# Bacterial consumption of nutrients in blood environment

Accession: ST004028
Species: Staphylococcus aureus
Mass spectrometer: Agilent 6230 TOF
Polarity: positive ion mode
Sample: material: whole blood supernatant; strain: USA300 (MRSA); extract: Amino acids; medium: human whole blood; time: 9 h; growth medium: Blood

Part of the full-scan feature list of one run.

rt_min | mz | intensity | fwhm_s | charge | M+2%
2.52 | 282.282 | 1.1e5 | 104 | - | -
2.55 | 133.092 | 7.2e4 | 89 | - | -
2.57 | 88.075 | 2.1e5 | 106 | - | -
2.57 | 338.345 | 2.1e5 | 104 | - | -
2.57 | 84.081 | 1.9e5 | 105 | - | -
2.59 | 89.063 | 6.5e4 | 106 | - | -
2.60 | 162.079 | 1.5e5 | 211 | - | -
2.62 | 339.349 | 5.3e4 | 103 | - | -
2.65 | 482.321 | 8.4e4 | 16 | 1 | -
2.67 | 153.067 | 1.2e5 | 8 | 1 | -
2.69 | 79.021 | 7.8e4 | 9 | - | -
2.69 | 199.110 | 5.1e4 | 25 | - | -
2.69 | 216.100 | 4.3e4 | 18 | - | -
2.70 | 148.128 | 4.4e4 | 43 | - | -
2.74 | 126.022 | 1.9e5 | 11 | - | -
2.74 | 167.051 | 7.7e4 | 11 | 1 | -
2.74 | 148.098 | 7.5e4 | 101 | - | -
2.74 | 184.066 | 5.7e4 | 11 | 1 | 31
2.75 | 251.040 | 9.2e4 | 9 | - | -
2.77 | 466.334 | 4.3e4 | 11 | 1 | -
2.79 | 378.196 | 6.6e4 | 201 | 1 | -
2.79 | 537.538 | 4.2e4 | 94 | - | -
2.89 | 60.045 | 1.1e7 | 101 | - | -
2.89 | 118.086 | 5.2e6 | 101 | - | -
2.89 | 101.071 | 1.7e6 | 105 | - | -
2.89 | 158.155 | 8.6e4 | 92 | 1 | -
2.89 | 134.082 | 5.0e4 | 100 | - | -
2.90 | 438.302 | 4.2e4 | 9 | 1 | -
2.90 | 148.129 | 4.2e4 | 79 | - | -
2.94 | 120.102 | 2.3e5 | 98 | - | -
2.94 | 144.049 | 6.0e4 | 13 | - | -
2.97 | 394.356 | 4.4e4 | 205 | - | -
2.99 | 106.086 | 1.2e5 | 110 | - | -
3.00 | 482.326 | 1.3e5 | 6 | 1 | -
3.00 | 502.296 | 7.9e4 | 11 | - | -
3.02 | 185.131 | 9.8e4 | 10 | 1 | -
3.02 | 525.272 | 5.7e4 | 15 | - | -
3.04 | 258.221 | 1.0e5 | 10 | - | -
3.04 | 314.289 | 4.8e4 | 9 | 1 | -
3.07 | 480.312 | 1.1e5 | 11 | 1 | -
3.09 | 484.259 | 5.5e4 | 413 | 1 | -
3.15 | 478.296 | 1.3e5 | 11 | 1 | -
3.19 | 454.297 | 9.5e4 | 11 | 1 | -
3.32 | 482.277 | 4.2e4 | 61 | - | -
3.35 | 258.221 | 1.1e5 | 10 | - | -
3.35 | 185.131 | 9.3e4 | 10 | 1 | -
3.35 | 380.260 | 6.9e4 | 12 | - | -
3.35 | 314.290 | 4.7e4 | 9 | 1 | -
3.37 | 207.114 | 5.0e4 | 10 | - | -
3.70 | 133.089 | 4.4e4 | 45 | - | -
3.72 | 383.151 | 2.8e5 | 193 | 1 | -
3.72 | 124.086 | 7.4e4 | 114 | - | -
3.72 | 399.309 | 5.3e4 | 178 | - | -
3.72 | 443.338 | 5.0e4 | 200 | 1 | -
3.79 | 278.215 | 4.5e4 | 171 | - | -
3.82 | 537.398 | 5.6e4 | 64 | - | -
3.87 | 194.120 | 5.6e4 | 171 | 1 | -
3.87 | 245.100 | 4.5e4 | 11 | - | -
3.89 | 267.082 | 6.2e4 | 12 | 1 | -
3.94 | 527.162 | 6.4e4 | 13 | 1 | -
3.95 | 847.551 | 5.7e4 | 12 | 1 | 18
3.99 | 130.159 | 3.2e6 | 165 | - | -
4.00 | 367.242 | 2.1e5 | 188 | - | -
4.02 | 188.203 | 6.0e4 | 163 | - | -
4.04 | 171.187 | 1.7e5 | 161 | 1 | -
4.04 | 532.401 | 4.8e4 | 108 | - | -
4.04 | 183.164 | 4.0e4 | 48 | - | -
4.07 | 239.228 | 4.0e4 | 55 | 1 | -
4.09 | 131.163 | 3.1e5 | 166 | - | -
4.10 | 368.245 | 5.7e4 | 191 | 1 | -
4.22 | 806.569 | 4.2e5 | 33 | 1 | -
4.22 | 828.552 | 6.1e4 | 29 | 1 | -
4.25 | 808.584 | 2.7e5 | 33 | 1 | -
4.27 | 475.329 | 1.0e5 | 12 | - | -
4.27 | 635.343 | 4.8e4 | 34 | 1 | 12
4.27 | 453.347 | 4.7e4 | 10 | 1 | -
4.29 | 830.566 | 5.6e4 | 36 | - | -
4.30 | 148.044 | 3.8e5 | 25 | 1 | 5
4.30 | 189.071 | 9.4e4 | 25 | - | -
4.30 | 792.588 | 4.6e4 | 43 | - | -
4.35 | 782.572 | 1.3e6 | 32 | 1 | -
4.37 | 804.552 | 2.9e5 | 29 | 1 | -
4.37 | 820.531 | 6.2e4 | 33 | 1 | -
4.39 | 766.573 | 6.5e4 | 36 | - | -
4.42 | 794.601 | 8.3e4 | 36 | 1 | -
4.44 | 784.585 | 5.8e5 | 33 | 1 | -
4.45 | 810.599 | 1.4e5 | 46 | 1 | -
4.45 | 756.555 | 9.9e4 | 29 | 1 | -
4.52 | 768.587 | 5.9e4 | 39 | 1 | 51
4.54 | 657.324 | 2.5e5 | 40 | 1 | 9
4.55 | 758.573 | 1.6e6 | 32 | 1 | 19
4.55 | 475.329 | 1.2e5 | 10 | 1 | 8
4.57 | 134.028 | 6.6e4 | 8 | - | -
4.57 | 453.347 | 4.9e4 | 10 | 1 | -
4.60 | 780.553 | 5.6e5 | 39 | 1 | -
4.62 | 796.533 | 1.2e5 | 33 | 1 | -
4.74 | 516.248 | 6.1e4 | 47 | 1 | 10
4.75 | 77.078 | 6.9e4 | 156 | - | -
4.75 | 57.020 | 5.1e4 | 202 | - | -
4.82 | 133.102 | 4.4e4 | 12 | - | -
